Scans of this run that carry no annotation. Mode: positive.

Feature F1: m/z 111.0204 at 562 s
87.006/69
88.008/90
109.012/100
111.020/90

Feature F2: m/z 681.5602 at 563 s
111.080/10
177.093/10
177.125/8
199.172/13
207.134/9
211.090/9
227.198/9
239.008/10
281.245/10
298.278/15
343.066/9
346.858/9
396.235/10
438.429/9
464.377/10
496.256/9
551.324/14
664.448/18
678.506/11
679.499/11
679.545/10
681.565/100

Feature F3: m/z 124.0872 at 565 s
95.978/4
124.087/100

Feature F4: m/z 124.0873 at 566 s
123.079/14
123.964/24
124.036/30
124.088/100

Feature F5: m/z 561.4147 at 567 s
111.114/13
184.888/11
216.923/12
277.132/12
279.151/12
280.262/23
308.824/10
326.872/15
343.865/10
351.240/14
355.328/11
368.171/11
413.854/14
465.349/14
525.357/12
525.435/11
538.004/13
544.507/15
558.437/12
559.402/20
559.875/13
561.413/100

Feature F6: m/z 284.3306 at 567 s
107.968/5
116.975/22
117.070/25
131.931/12
148.039/26
189.102/17
202.867/10
215.091/27
215.894/16
216.919/17
228.895/41
231.894/18
238.876/17
251.907/12
260.883/24
262.917/21
265.214/21
279.905/52
281.244/9
284.333/100

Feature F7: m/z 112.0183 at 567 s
107.016/100
109.018/89
110.014/75
112.019/65

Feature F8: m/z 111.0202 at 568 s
88.005/82
97.008/51
106.013/54
109.018/100

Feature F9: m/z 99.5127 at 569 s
90.504/32
97.008/32
99.512/100

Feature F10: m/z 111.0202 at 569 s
88.005/36
89.003/44
90.906/42
97.013/100
98.015/50
104.059/38
106.015/62
107.013/58
109.022/39

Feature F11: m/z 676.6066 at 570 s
111.118/34
142.941/32
171.143/38
199.176/56
208.917/33
223.145/45
227.200/53
231.268/35
255.233/41
267.115/47
283.265/100
297.282/47
342.768/38
347.214/37
417.221/34
469.376/36
512.821/32
551.328/32
560.393/34
659.583/41
673.626/59
676.604/76

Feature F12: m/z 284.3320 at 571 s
90.978/7
115.969/12
168.037/6
174.864/8
203.068/16
210.887/8
215.891/8
216.925/13
220.885/12
230.870/9
233.906/12
238.879/11
239.033/9
239.903/11
258.260/11
261.915/11
279.904/7
284.332/100

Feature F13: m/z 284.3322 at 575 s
80.948/6
107.084/9
215.147/10
215.888/12
228.889/10
233.912/8
238.888/6
239.888/7
243.889/7
244.982/10
251.910/10
261.893/7
261.915/8
270.994/9
279.907/10
281.898/4
284.331/100

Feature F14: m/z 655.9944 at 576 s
102.067/45
115.113/95
117.091/100
159.133/40
173.152/85
185.128/52
214.154/62
269.732/95
272.204/62
301.717/40
327.757/59
340.240/38
369.273/40
381.259/41
386.302/41
401.228/60
414.817/42
429.282/49
463.447/41
484.335/41
486.385/42
653.505/41

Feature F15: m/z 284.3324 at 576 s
80.948/10
101.087/18
158.968/17
174.864/12
175.075/14
210.887/12
210.988/14
216.921/15
220.864/15
227.097/11
228.901/11
230.975/16
235.905/7
243.895/11
247.131/11
261.899/10
262.906/11
266.247/15
271.132/21
279.902/12
280.908/17
284.332/100

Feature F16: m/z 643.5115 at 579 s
115.074/3
141.018/4
147.114/3
165.089/4
171.021/3
186.126/5
206.137/3
233.075/19
256.288/3
283.245/3
293.194/3
305.208/3
361.190/3
369.191/3
425.263/3
463.404/3
497.749/3
530.913/3
623.981/3
641.484/4
641.525/4
643.511/100

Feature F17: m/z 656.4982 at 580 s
101.097/20
115.113/26
116.112/40
117.094/22
157.128/23
173.154/100
175.135/24
185.134/41
188.902/20
195.122/21
197.090/20
214.160/49
243.181/28
272.199/29
301.715/21
304.219/24
308.258/21
309.280/30
334.133/21
463.396/20
654.438/34
656.501/28

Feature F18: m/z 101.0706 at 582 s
80.191/41
101.071/100

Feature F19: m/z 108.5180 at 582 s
107.962/74
108.084/100

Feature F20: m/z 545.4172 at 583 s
101.073/30
115.114/27
117.089/36
133.101/28
185.889/47
208.888/25
210.916/26
214.153/32
216.920/31
233.113/44
249.050/34
250.253/25
262.878/32
389.787/33
408.279/31
457.249/26
472.728/42
496.334/37
504.365/40
543.514/30
543.890/31
545.421/100

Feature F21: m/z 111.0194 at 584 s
109.019/100

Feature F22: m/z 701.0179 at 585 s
89.063/23
91.065/22
148.036/24
214.864/23
255.224/42
256.232/23
283.266/61
309.277/37
333.217/24
348.811/26
447.284/25
562.490/37
645.541/24
646.521/24
648.474/23
697.504/23
698.478/36
698.985/100
699.042/46
699.483/45
699.498/38
701.019/59

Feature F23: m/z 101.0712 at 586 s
99.007/47
101.071/100

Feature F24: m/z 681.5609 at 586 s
117.089/9
190.902/9
211.153/8
214.159/8
221.083/9
263.152/8
268.979/11
277.310/8
285.259/8
319.215/9
367.210/8
378.871/8
396.349/11
401.232/8
478.763/9
493.269/8
514.671/9
520.125/11
622.436/8
679.115/8
679.548/16
681.560/100

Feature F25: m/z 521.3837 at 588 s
90.976/20
147.003/20
165.928/19
185.887/14
186.894/18
190.905/13
216.924/38
224.865/14
226.954/18
230.855/15
265.259/14
282.844/23
293.089/20
326.898/15
350.825/18
414.882/16
464.702/15
504.473/17
505.246/17
519.352/15
519.438/21
521.387/100

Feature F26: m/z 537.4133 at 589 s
117.096/21
127.146/22
175.017/18
177.117/18
182.899/19
195.136/19
211.243/18
244.846/16
293.167/16
295.244/17
312.299/17
352.807/18
367.204/19
402.827/15
413.256/15
471.831/22
493.417/15
518.437/17
521.406/15
534.417/23
535.473/17
537.414/100

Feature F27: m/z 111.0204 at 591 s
88.006/80
92.949/57
106.016/100
107.011/76

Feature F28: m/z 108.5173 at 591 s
107.966/100
108.055/73

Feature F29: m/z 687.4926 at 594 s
115.113/55
157.124/40
173.157/100
175.134/44
185.135/44
214.155/44
226.954/33
231.201/39
232.200/25
233.177/29
243.174/43
272.707/27
281.198/26
299.756/29
328.254/41
330.238/28
355.068/28
427.305/32
679.462/56
679.822/26
685.507/64
687.491/31

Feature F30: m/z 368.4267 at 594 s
90.985/15
158.963/18
184.889/30
184.918/15
184.980/14
203.052/14
252.880/16
254.882/12
270.885/15
272.322/2
298.851/10
303.828/8
324.806/21
340.801/8
366.149/15
366.408/16
368.427/100

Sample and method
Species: Homo sapiens
Acquired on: maXis
Study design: Skin swabs from a single volunteer were collected at psoriasis lesions and at nearby healthy skin to compare skin metabolites. The design is a pilot observational comparison of lesional versus healthy skin, with blanks and empty swabs.
Method: C18 reverse phase, ESI positive, maXis
Extract: ethanol-water (1:1)
Clinical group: healthy
Material: skin swab
Data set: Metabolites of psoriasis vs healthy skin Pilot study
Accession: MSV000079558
